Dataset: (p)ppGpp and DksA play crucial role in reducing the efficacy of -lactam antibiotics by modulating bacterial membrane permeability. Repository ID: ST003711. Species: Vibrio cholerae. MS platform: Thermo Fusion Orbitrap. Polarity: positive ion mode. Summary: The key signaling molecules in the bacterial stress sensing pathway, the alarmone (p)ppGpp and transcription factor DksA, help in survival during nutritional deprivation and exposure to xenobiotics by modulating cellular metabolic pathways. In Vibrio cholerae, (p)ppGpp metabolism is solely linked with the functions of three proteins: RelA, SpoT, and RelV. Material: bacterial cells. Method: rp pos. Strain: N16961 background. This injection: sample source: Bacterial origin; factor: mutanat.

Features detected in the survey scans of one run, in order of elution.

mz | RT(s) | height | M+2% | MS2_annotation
164.984 | 540 | 1.2e5 | - |
275.089 | 542 | 5.4e4 | - |
167.107 | 542 | 5.0e4 | - |
297.240 | 545 | 3.6e5 | - | C16H34NaO3+
351.249 | 545 | 1.1e5 | - |
193.159 | 547 | 2.1e5 | - | C13H21O+
283.224 | 547 | 1.9e5 | - | C15H32NaO3+
133.035 | 547 | 1.6e5 | - |
233.151 | 547 | 1.5e5 | - | C13H22NaO2+
245.079 | 549 | 9.7e5 | - |
223.097 | 549 | 3.0e5 | - |
177.055 | 549 | 2.8e5 | - |
149.023 | 549 | 9.8e4 | - |
97.101 | 550 | 5.4e4 | - |
268.154 | 552 | 4.9e5 | - |
273.110 | 552 | 4.2e5 | - |
274.201 | 552 | 1.7e5 | - | C14H28NO4+
213.146 | 552 | 1.2e5 | - |
191.107 | 552 | 8.9e4 | - |
283.154 | 552 | 7.0e4 | - |
213.089 | 552 | 5.6e4 | - |
228.196 | 554 | 1.1e6 | - | C13H26NO2+
282.204 | 554 | 6.6e5 | - |
162.076 | 554 | 3.7e5 | - | C6H12NO4+
250.178 | 554 | 2.0e5 | - |
301.105 | 554 | 1.1e5 | - |
197.154 | 554 | 5.3e4 | - |
219.136 | 554 | 5.0e4 | - |
255.159 | 556 | 7.7e5 | - |
277.141 | 556 | 7.5e5 | - | C14H22NaO4+
279.093 | 556 | 6.0e5 | - |
272.186 | 556 | 3.3e5 | - | C14H26NO4+
301.075 | 556 | 2.0e5 | - |
158.154 | 558 | 7.9e5 | - | C9H20NO+
180.136 | 558 | 2.0e5 | - |
247.130 | 558 | 1.4e5 | - |
193.120 | 558 | 1.3e5 | - | C12H17O2+
171.138 | 558 | 1.0e5 | - |
253.084 | 558 | 4.4e4 | - |
409.162 | 559 | 1.1e6 | - |
